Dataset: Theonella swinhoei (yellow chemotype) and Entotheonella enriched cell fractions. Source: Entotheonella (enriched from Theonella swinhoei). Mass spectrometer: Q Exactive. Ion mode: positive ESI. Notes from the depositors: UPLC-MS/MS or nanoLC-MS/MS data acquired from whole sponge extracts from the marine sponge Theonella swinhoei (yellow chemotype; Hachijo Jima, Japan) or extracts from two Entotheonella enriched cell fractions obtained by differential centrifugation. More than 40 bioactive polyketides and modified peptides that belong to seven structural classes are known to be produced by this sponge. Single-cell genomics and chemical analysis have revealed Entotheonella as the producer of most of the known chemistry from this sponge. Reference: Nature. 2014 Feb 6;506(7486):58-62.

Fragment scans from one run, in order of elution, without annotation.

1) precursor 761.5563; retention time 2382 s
mz,intensity
157.1223,48
175.1330,100
227.2007,64
233.1743,38
299.0622,28
329.1775,48
354.2095,25
413.2663,44
425.8271,31
481.8171,43

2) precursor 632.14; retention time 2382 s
mz,intensity
149.0233,17
157.1223,24
175.1329,59
233.1745,23
282.2787,12
304.2608,38
351.2872,10
353.2652,100
353.3031,24
357.0673,13

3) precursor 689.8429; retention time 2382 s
mz,intensity
149.0235,100
150.0264,10
157.1224,2
167.0339,20
168.0373,2
175.1330,5
233.1747,2
282.2791,1
301.1409,1
413.2661,2

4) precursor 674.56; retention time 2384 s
mz,intensity
149.0233,100
150.0266,11
157.1222,1
167.0338,12
168.0370,1
175.1330,3
284.2944,11
285.2985,2
430.2163,3
462.1903,2

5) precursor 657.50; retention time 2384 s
mz,intensity
149.0233,100
157.1223,24
167.0337,16
175.1329,59
195.0840,9
227.2002,8
233.1746,22
263.2365,7
430.2163,7
582.2463,13

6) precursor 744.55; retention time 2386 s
mz,intensity
171.0054,4
175.1329,8
189.0159,6
301.1408,33
302.1438,7
311.2944,6
320.2553,12
413.2659,100
414.2692,32
415.2729,5

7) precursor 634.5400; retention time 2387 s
mz,intensity
157.1223,13
171.1378,36
175.1329,27
199.1691,10
227.2004,45
233.1749,11
304.2609,40
353.2650,100
353.3027,37
354.2683,21

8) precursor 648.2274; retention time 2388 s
mz,intensity
233.1745,81
251.1850,11
282.2788,15
291.2159,19
304.2606,36
320.2557,57
354.2095,13
365.3035,16
367.2810,100
368.2839,24

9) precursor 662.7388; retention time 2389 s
mz,intensity
233.1745,100
234.1780,15
282.2794,15
291.2161,22
309.2266,13
353.2119,61
354.2097,68
379.2804,27
563.3769,12
621.4156,13

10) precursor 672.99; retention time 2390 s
mz,intensity
149.0233,100
150.0266,10
167.0338,12
168.0370,1
175.1328,2
284.2940,4

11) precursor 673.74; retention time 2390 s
mz,intensity
149.0233,100
150.0266,11
167.0338,13
168.0369,1
175.1328,2
284.2943,5

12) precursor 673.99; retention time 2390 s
mz,intensity
149.0233,100
150.0267,10
151.0283,1
167.0338,12
168.0369,1
175.1331,2
284.2943,5

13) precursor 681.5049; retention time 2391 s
mz,intensity
227.2004,37
233.1746,63
291.2159,15
301.1407,100
302.1447,20
353.2649,25
399.2502,60
400.2542,18
457.2647,29
679.4593,25

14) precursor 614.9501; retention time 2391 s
mz,intensity
175.1329,50
233.1746,23
245.2263,69
247.2420,48
263.2367,100
265.2523,48
280.2633,92
282.2790,100
283.2827,43
320.2557,56

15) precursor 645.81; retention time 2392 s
mz,intensity
149.0233,37
157.1224,45
175.1330,100
176.1362,14
233.1744,32
247.2419,14
282.2794,26
353.2119,55
354.2104,29
365.3044,22

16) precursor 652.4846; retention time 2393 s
mz,intensity
199.1693,27
227.2005,100
228.2039,18
233.1747,21
320.2558,20
335.1904,16
354.2084,19
525.1805,33
581.2429,90
637.3051,23

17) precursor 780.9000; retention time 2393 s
mz,intensity
175.1329,100
233.1746,35
282.2794,19
320.2568,24
338.2363,17
353.2053,17
354.2082,32
355.0703,21
359.0271,20
413.2656,55

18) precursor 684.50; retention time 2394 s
mz,intensity
149.0233,23
157.1223,36
175.1329,100
195.0838,21
233.1745,47
353.2654,13
359.0281,13
457.2640,37
621.4176,12
679.4593,13

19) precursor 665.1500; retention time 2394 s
mz,intensity
157.1223,40
159.1380,9
175.1329,100
176.1362,10
233.1746,41
304.2608,9
353.2116,18
354.2093,51
355.2118,13
359.0283,16

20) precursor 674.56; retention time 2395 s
mz,intensity
149.0233,100
150.0267,11
151.0287,1
157.1223,1
167.0338,13
168.0371,1
175.1330,4
233.1737,1
284.2942,3
430.2169,1

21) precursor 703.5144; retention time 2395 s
mz,intensity
149.0234,73
157.1224,39
175.1330,100
233.1747,40
263.2367,28
282.2790,33
457.2645,29
511.2184,37
679.4603,27
701.4810,26

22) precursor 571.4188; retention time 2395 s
mz,intensity
175.1329,100
182.1904,29
227.2003,53
233.1746,41
282.2786,40
304.2606,26
368.3519,34
369.3553,67
413.2655,36
569.4014,30

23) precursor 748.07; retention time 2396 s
mz,intensity
157.1223,33
175.1329,87
233.1745,41
315.1613,10
320.2557,100
321.2590,23
413.2660,13
563.3762,11
679.4589,12
737.4996,12

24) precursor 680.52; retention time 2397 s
mz,intensity
157.1222,29
171.1378,46
175.1328,81
189.0157,19
227.2003,63
233.1745,35
301.1406,100
362.3024,25
399.2500,41
484.1706,18

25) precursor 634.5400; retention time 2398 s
mz,intensity
157.1222,17
171.1379,67
175.1330,36
199.1693,33
227.2004,95
233.1745,15
304.2607,43
353.2647,100
353.3024,40
354.2682,21

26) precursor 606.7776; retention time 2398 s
mz,intensity
133.0860,15
157.1223,22
171.1378,65
174.9921,100
175.1328,49
227.2003,92
233.1743,16
247.2418,14
251.0000,26
282.2785,20

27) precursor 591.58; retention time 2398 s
mz,intensity
135.1168,8
175.1329,11
227.2003,11
247.2417,8
282.2788,11
285.0091,15
309.2031,14
310.3099,100
311.3133,22
353.2116,11

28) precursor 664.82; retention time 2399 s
mz,intensity
149.0233,12
157.1223,40
175.1329,100
233.1745,41
304.2608,13
320.2556,10
353.2118,26
354.2093,45
355.2112,10
359.0280,20

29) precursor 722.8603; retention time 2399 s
mz,intensity
157.1223,30
167.0339,47
175.1329,68
227.2003,38
301.1407,36
301.2521,42
335.1906,38
354.2082,53
413.2658,100
414.2693,33

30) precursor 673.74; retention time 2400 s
mz,intensity
149.0233,100
150.0266,11
167.0339,10
168.0374,1
175.1334,1
284.2944,3

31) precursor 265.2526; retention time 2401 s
mz,intensity
57.0707,59
67.0550,42
69.0706,98
81.0705,76
83.0861,100
95.0860,97
97.1017,92
109.1015,67
121.1014,52
135.1169,45

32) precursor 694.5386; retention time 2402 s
mz,intensity
227.2002,1
233.1753,2
301.1406,24
302.1442,6
413.2658,100
414.2690,38
415.2719,7

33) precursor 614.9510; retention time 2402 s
mz,intensity
175.1330,76
245.2261,80
247.2418,48
263.2365,100
265.2521,38
280.2632,91
282.2787,92
283.2822,39
320.2556,56
332.2918,59

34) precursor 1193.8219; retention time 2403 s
mz,intensity
149.0233,10
150.0268,3
171.0053,9
189.0158,13
190.0195,1
301.1408,46
302.1440,8
413.2660,100
414.2693,26
415.2723,2

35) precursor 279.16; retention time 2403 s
mz,intensity
71.0863,6
81.0705,5
83.0861,3
95.0861,5
109.1015,3
118.9427,4
149.0233,100
150.0267,10
160.9895,7
179.0001,14

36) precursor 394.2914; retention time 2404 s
mz,intensity
57.0707,11
58.0741,3
71.0863,14
72.0896,4
149.0233,100
150.0267,56
151.0282,7
167.0341,2
168.0376,1

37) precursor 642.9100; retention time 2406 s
mz,intensity
193.9662,73
211.9767,100
242.0024,24
269.9967,20
285.9919,18
288.0801,18
306.0906,26
323.0938,26
324.1009,30
338.1323,18

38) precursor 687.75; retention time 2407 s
mz,intensity
233.1742,33
245.2263,100
246.2292,14
263.2370,99
280.2633,34
281.2456,26
298.2734,43
298.3096,28
299.2567,71
413.2649,16

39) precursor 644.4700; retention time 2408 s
mz,intensity
149.0233,39
193.9661,72
211.9765,100
242.0025,25
269.9970,18
288.0800,18
306.0906,21
323.0934,28
324.1009,26
338.1319,19

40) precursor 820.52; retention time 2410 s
mz,intensity
193.9662,70
211.9767,100
242.0024,44
269.9972,26
285.9919,28
306.0897,36
307.0969,26
323.0939,43
324.0992,41
429.2606,66

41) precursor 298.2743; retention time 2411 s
mz,intensity
57.0708,60
69.0707,96
71.0863,46
81.0705,79
83.0862,100
95.0861,90
97.1017,85
109.1016,56
111.1173,36
121.1015,36

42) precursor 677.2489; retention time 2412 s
mz,intensity
227.0128,9
227.2005,7
233.1750,8
284.2946,100
285.2979,87
286.3009,14
288.2894,25
289.2924,3
357.0174,6
413.2660,4

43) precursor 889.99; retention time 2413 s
mz,intensity
149.0234,53
252.8723,22
328.9039,38
355.8905,28
356.8984,44
372.8938,100
373.8978,21
382.8782,61
383.8852,67
502.8994,23

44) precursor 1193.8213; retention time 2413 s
mz,intensity
149.0234,28
150.0267,9
151.0285,2
167.0338,3
171.0053,10
189.0158,14
301.1408,46
302.1441,7
413.2660,100
414.2695,24

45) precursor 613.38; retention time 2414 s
mz,intensity
105.0339,100
149.0233,38
263.0576,24
307.0993,22
316.0135,24
317.0117,23
319.0106,34
341.9929,40
342.9902,33
344.9901,31

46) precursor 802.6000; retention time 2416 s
mz,intensity
167.0337,4
168.0372,1
171.0051,5
189.0158,7
301.1407,33
302.1439,4
353.1268,2
413.2659,100
414.2691,21

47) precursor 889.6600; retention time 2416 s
mz,intensity
256.9454,22
328.9037,32
354.8804,21
355.8903,26
356.8983,41
372.8937,100
382.8780,66
383.8849,66
485.0189,27
502.8993,28

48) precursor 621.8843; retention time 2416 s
mz,intensity
193.9662,76
211.9767,100
226.0076,22
242.0022,39
269.9969,18
285.9918,19
306.0907,20
323.0937,34
324.1004,20
338.1326,28

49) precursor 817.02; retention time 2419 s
mz,intensity
193.9660,76
211.9766,100
226.0075,21
242.0023,47
269.9966,22
285.9915,29
306.0903,35
323.0935,44
324.1005,41
338.1323,32

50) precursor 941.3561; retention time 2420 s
mz,intensity
195.0840,22
211.9762,19
221.9609,100
222.9649,14
239.9714,69
248.9478,14
266.9583,67
283.9612,17
288.0804,20
416.1475,22

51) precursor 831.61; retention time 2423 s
mz,intensity
135.0806,25
149.0234,100
150.0267,17
167.0338,12
193.9661,7
211.9766,14
266.9584,21
277.1620,9
295.1724,10
379.0837,7

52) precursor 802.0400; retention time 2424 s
mz,intensity
167.0337,16
168.0373,5
171.0051,3
189.0160,5
301.1406,32
413.2659,100
414.2689,3
746.0804,1

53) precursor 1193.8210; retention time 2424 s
mz,intensity
149.0233,43
150.0267,13
151.0283,3
167.0338,5
171.0052,11
189.0158,14
301.1407,46
302.1438,8
413.2658,100
414.2692,26

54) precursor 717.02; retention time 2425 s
mz,intensity
227.2005,100
233.1746,53
291.2673,41
447.2925,37
505.3346,28
520.3004,29
563.3768,30
621.4174,32
672.3203,35
679.4595,38

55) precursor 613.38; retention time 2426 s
mz,intensity
105.0339,100
149.0233,39
263.0573,24
306.1023,25
307.0995,20
316.0133,24
319.0108,39
341.9928,48
342.9910,31
344.9903,33

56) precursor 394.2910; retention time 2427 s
mz,intensity
57.0707,12
58.0741,3
71.0863,15
72.0897,4
149.0234,100
150.0267,50
151.0282,6
167.0338,3

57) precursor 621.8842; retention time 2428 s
mz,intensity
193.9660,82
211.9765,100
226.0075,19
242.0023,39
269.9971,20
285.9918,19
306.0907,20
323.0937,32
324.0999,23
338.1322,26

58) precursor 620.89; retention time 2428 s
mz,intensity
193.9661,83
211.9766,100
226.0075,22
242.0022,43
269.9969,25
285.9918,26
306.0904,32
323.0937,44
324.1006,30
338.1326,36

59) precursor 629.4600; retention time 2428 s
mz,intensity
193.9659,38
211.9764,63
227.0128,55
227.2004,100
285.0094,69
299.0613,48
355.0695,89
356.0701,37
357.0179,53
359.0278,40

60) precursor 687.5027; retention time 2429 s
mz,intensity
195.0839,26
233.1747,62
245.2262,87
263.2367,100
280.2635,32
298.2737,33
298.3097,82
299.2567,56
416.1475,27
458.2671,34

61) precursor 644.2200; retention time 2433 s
mz,intensity
149.0233,27
193.9661,72
211.9766,100
242.0024,27
269.9967,22
285.9916,20
288.0803,19
306.0904,24
323.0938,28
324.1006,31

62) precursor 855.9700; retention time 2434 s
mz,intensity
199.1691,90
211.9761,40
227.2005,100
233.1745,37
235.9772,43
271.9429,95
273.9320,44
289.9534,61
315.9324,40
853.5858,84

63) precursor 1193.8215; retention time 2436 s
mz,intensity
149.0234,14
150.0268,4
167.0336,1
171.0053,10
189.0158,15
301.1408,45
302.1440,7
413.2660,100
414.2692,25
415.2716,2

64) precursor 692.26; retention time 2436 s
mz,intensity
233.1747,39
328.9037,31
355.8917,29
356.8987,40
372.8938,100
382.8781,69
383.8860,63
413.2662,67
485.0191,31
502.8999,34

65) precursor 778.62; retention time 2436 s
mz,intensity
167.0340,87
193.9663,29
211.9768,40
307.0988,29
317.0104,24
329.1771,100
342.9895,38
347.1875,39
437.1047,27
477.1928,46

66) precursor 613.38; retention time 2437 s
mz,intensity
105.0339,100
149.0234,40
263.0576,24
307.0996,24
316.0134,18
317.0105,19
319.0110,40
341.9930,32
342.9907,32
344.9903,33

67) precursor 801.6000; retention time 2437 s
mz,intensity
167.0337,26
168.0371,6
171.0054,3
189.0163,5
301.1406,28
353.1263,3
413.2657,100

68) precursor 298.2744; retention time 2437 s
mz,intensity
57.0707,55
67.0550,40
69.0706,88
71.0863,46
81.0705,83
83.0861,81
89.0603,59
95.0861,100
97.1017,67
109.1015,60

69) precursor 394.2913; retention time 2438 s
mz,intensity
57.0707,11
58.0741,2
71.0863,13
72.0896,3
149.0234,100
150.0267,47
151.0283,6
167.0339,2

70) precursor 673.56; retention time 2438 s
mz,intensity
149.0233,100
150.0266,10
151.0279,1
167.0339,8
284.2944,36
285.2978,6

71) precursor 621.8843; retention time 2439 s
mz,intensity
193.9660,76
211.9765,100
226.0075,18
242.0022,39
269.9968,20
285.9916,19
306.0905,21
323.0936,38
324.1001,21
338.1326,27

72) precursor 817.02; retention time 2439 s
mz,intensity
193.9661,86
211.9766,100
242.0022,50
269.9968,25
285.9919,36
288.0798,22
306.0906,42
323.0935,50
324.1007,44
338.1324,35

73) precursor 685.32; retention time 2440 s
mz,intensity
149.0233,100
175.1329,15
195.0838,44
285.0091,11
358.1960,9
359.0286,19
389.1601,20
416.1467,22
457.2639,52
458.2667,22

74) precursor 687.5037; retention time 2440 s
mz,intensity
195.0837,38
245.2262,100
263.2367,95
298.2737,40
298.3097,60
299.2568,65
359.0281,41
457.2641,46
458.2671,64
459.2653,35

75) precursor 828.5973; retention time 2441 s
mz,intensity
59.0500,4
71.0863,22
105.0338,1
149.0233,100
150.0267,8
167.0339,12
211.9766,3
266.9585,3

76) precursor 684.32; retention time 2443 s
mz,intensity
149.0234,100
195.0838,59
225.0425,17
285.0095,24
355.0697,17
359.0280,37
389.1595,36
416.1475,32
457.2640,85
458.2673,27

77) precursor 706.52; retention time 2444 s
mz,intensity
199.1692,89
200.1727,8
227.2004,100
228.2038,13
233.1747,20
263.2368,9
316.3210,11
357.0681,8
441.0289,7
474.9030,9

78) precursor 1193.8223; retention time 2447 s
mz,intensity
149.0234,28
150.0268,9
167.0338,4
171.0052,11
189.0159,14
301.1407,46
302.1442,7
413.2660,100
414.2692,24
415.2702,2

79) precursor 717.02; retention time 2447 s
mz,intensity
227.2006,78
233.1744,85
273.2570,58
291.2679,100
310.3097,25
326.3047,42
327.2859,49
413.2680,37
416.1473,44
672.3154,49

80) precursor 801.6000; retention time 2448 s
mz,intensity
167.0338,38
168.0373,7
169.0388,1
171.0053,3
189.0155,4
279.1576,2
301.1406,30
353.1256,3
413.2656,100

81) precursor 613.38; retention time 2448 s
mz,intensity
105.0339,100
149.0231,42
263.0576,25
306.1018,23
307.0993,24
316.0135,24
319.0109,40
341.9925,39
342.9905,32
344.9899,33

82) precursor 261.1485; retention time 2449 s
mz,intensity
57.0707,16
65.0393,2
71.0863,16
101.0601,3
111.0444,4
121.0287,6
129.0546,2
149.0234,100
150.0267,10

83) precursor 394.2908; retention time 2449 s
mz,intensity
57.0707,11
58.0741,2
71.0863,14
72.0896,4
149.0233,100
150.0266,51
151.0283,7
167.0337,2
168.0372,1

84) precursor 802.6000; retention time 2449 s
mz,intensity
167.0337,5
168.0374,2
171.0050,4
189.0157,6
301.1408,33
302.1444,4
335.1168,1
353.1267,3
413.2658,100
414.2693,18

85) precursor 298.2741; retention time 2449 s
mz,intensity
57.0707,48
67.0550,45
69.0706,92
71.0863,46
81.0705,89
83.0862,88
95.0861,100
97.1017,70
109.1016,70
123.1171,32

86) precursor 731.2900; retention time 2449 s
mz,intensity
233.1746,68
273.2576,13
291.2161,20
291.2671,20
296.2943,15
307.2623,21
413.2657,28
621.4224,13
679.4589,14
729.5104,100

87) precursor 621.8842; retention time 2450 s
mz,intensity
193.9662,74
211.9766,100
226.0078,18
242.0024,36
269.9972,20
285.9915,17
306.0903,19
323.0936,30
324.1004,19
338.1329,29

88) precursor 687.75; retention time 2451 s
mz,intensity
149.0233,100
150.0266,8
167.0340,9
225.0423,7
245.2263,8
263.2362,7
285.0096,10
298.3099,8
359.0277,12
360.0286,8

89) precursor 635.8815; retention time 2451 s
mz,intensity
149.0234,14
193.9662,45
211.9767,68
221.9610,25
239.9708,18
242.0023,20
266.9585,100
267.9609,12
338.1325,14
379.0837,21

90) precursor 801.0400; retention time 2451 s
mz,intensity
167.0338,100
168.0374,12
301.1396,8
316.2081,2
331.7474,2
353.1261,2
384.3826,2
413.2663,35

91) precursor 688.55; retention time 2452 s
mz,intensity
147.1169,3
149.0234,100
150.0267,9
161.1323,4
167.0339,9
175.1328,4
245.2263,10
263.2367,10
298.3098,5
299.2570,5

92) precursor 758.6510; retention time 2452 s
mz,intensity
57.0707,16
59.0500,23
71.0863,25
83.0497,4
101.0602,30
111.0444,47
129.0549,100
130.0581,6
147.0652,46
149.0234,10

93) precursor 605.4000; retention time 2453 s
mz,intensity
149.0233,45
222.9909,22
227.0129,46
241.0018,28
335.1161,42
353.1268,100
354.1306,20
357.0186,15
371.0076,14
483.1316,14

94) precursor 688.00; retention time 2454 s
mz,intensity
149.0234,100
150.0267,8
161.1325,4
167.0340,9
245.2264,11
263.2368,11
285.0096,4
298.3099,4
299.2569,5
359.0281,5

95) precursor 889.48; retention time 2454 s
mz,intensity
256.9454,25
328.9038,33
354.8812,24
355.8903,30
356.8982,43
372.8937,100
382.8780,71
383.8849,70
485.0190,29
502.8992,32

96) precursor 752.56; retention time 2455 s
mz,intensity
167.0340,59
199.1692,46
227.2005,55
255.2319,40
334.1568,42
335.1639,38
336.1738,81
337.1816,100
342.9898,39
355.1920,37

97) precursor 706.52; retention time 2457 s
mz,intensity
199.1693,84
200.1728,8
227.2005,100
228.2038,12
233.1745,18
316.3206,16
357.0679,9
361.0261,9
441.0295,8
474.9034,11

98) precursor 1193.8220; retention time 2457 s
mz,intensity
149.0234,31
150.0267,9
151.0281,3
167.0338,4
171.0052,10
189.0158,15
301.1408,48
302.1441,7
413.2659,100
414.2692,26

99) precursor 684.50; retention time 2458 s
mz,intensity
149.0234,100
225.0428,18
285.0095,28
299.0615,18
355.0698,17
356.8984,15
359.0282,47
372.8938,34
382.8779,21
383.8853,25

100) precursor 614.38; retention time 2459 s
mz,intensity
105.0339,100
149.0233,33
263.0577,24
307.0991,22
317.0111,19
319.0109,38
326.9796,19
341.9927,23
342.9903,30
344.9902,30

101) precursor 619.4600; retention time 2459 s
mz,intensity
193.9661,81
211.9766,100
242.0022,44
269.9966,24
285.9915,25
288.0797,22
306.0906,30
323.0938,46
324.1012,30
338.1325,44

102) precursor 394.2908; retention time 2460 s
mz,intensity
57.0707,11
58.0741,3
71.0863,14
72.0896,4
149.0234,100
150.0267,53
151.0284,7
167.0338,2
168.0372,1

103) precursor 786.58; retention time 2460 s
mz,intensity
167.0339,7
281.1709,6
301.1409,18
302.1441,8
393.2970,100
394.3006,96
395.3033,23
413.2658,47
414.2691,46
415.2713,10

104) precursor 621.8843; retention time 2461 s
mz,intensity
193.9661,73
211.9766,100
226.0077,19
242.0023,39
269.9971,18
285.9917,20
306.0909,18
323.0940,33
324.0999,23
338.1326,30

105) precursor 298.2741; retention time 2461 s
mz,intensity
57.0708,58
67.0550,39
69.0707,91
71.0864,49
81.0705,84
83.0862,79
89.0603,46
95.0861,100
97.1018,67
109.1016,56

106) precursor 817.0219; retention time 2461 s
mz,intensity
149.0234,47
193.9661,60
211.9766,100
242.0024,43
269.9968,20
285.9918,24
306.0905,28
323.0937,38
324.1006,27
338.1324,24

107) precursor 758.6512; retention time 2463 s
mz,intensity
57.0707,13
59.0500,10
71.0863,18
83.0498,4
101.0602,25
111.0444,48
112.0479,3
129.0548,100
130.0581,6
147.0652,30

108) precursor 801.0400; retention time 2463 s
mz,intensity
167.0339,100
168.0371,14
169.0383,2
279.1583,3
301.1401,7
320.8817,2
335.1154,2
353.1257,8
413.2653,34

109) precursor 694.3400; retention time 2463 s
mz,intensity
149.0233,65
252.8725,25
254.8884,20
328.9037,42
355.8905,31
356.8984,43
372.8936,100
382.8780,60
383.8851,66
502.8992,23

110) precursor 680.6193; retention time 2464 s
mz,intensity
55.0551,5
57.0707,16
59.0500,26
71.0863,23
101.0602,43
111.0444,58
129.0548,100
130.0581,6
147.0652,28
149.0233,5

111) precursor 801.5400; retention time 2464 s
mz,intensity
167.0340,27
168.0370,7
171.0048,4
189.0162,5
301.1406,28
335.1162,1
353.1252,3
413.2658,100

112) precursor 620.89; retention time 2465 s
mz,intensity
193.9660,90
211.9766,100
226.0073,21
242.0024,43
269.9969,26
285.9917,30
306.0905,33
323.0939,50
324.1010,35
338.1323,45

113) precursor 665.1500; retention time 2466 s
mz,intensity
149.0234,100
150.0269,10
157.1224,18
175.1330,39
227.2003,9
233.1747,13
274.2736,12
285.0096,10
342.9953,9
359.0283,40

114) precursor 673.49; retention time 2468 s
mz,intensity
149.0233,100
150.0266,8
167.0339,8
284.2944,65
285.2976,10

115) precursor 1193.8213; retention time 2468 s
mz,intensity
149.0233,15
150.0267,5
167.0340,2
171.0052,10
189.0158,15
301.1407,46
302.1442,8
413.2659,100
414.2691,25
415.2719,3

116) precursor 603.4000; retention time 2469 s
mz,intensity
149.0233,44
217.9981,43
241.0016,26
319.0110,25
330.1228,34
331.1212,22
335.1162,50
341.9926,27
344.9903,26
353.1268,100

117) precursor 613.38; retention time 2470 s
mz,intensity
105.0339,100
149.0234,40
263.0576,27
307.0999,25
316.0138,22
317.0109,23
319.0108,41
341.9929,33
342.9905,39
344.9898,36

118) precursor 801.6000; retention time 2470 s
mz,intensity
167.0339,26
168.0373,6
171.0052,4
189.0159,5
301.1406,27
353.1252,1
413.2660,100
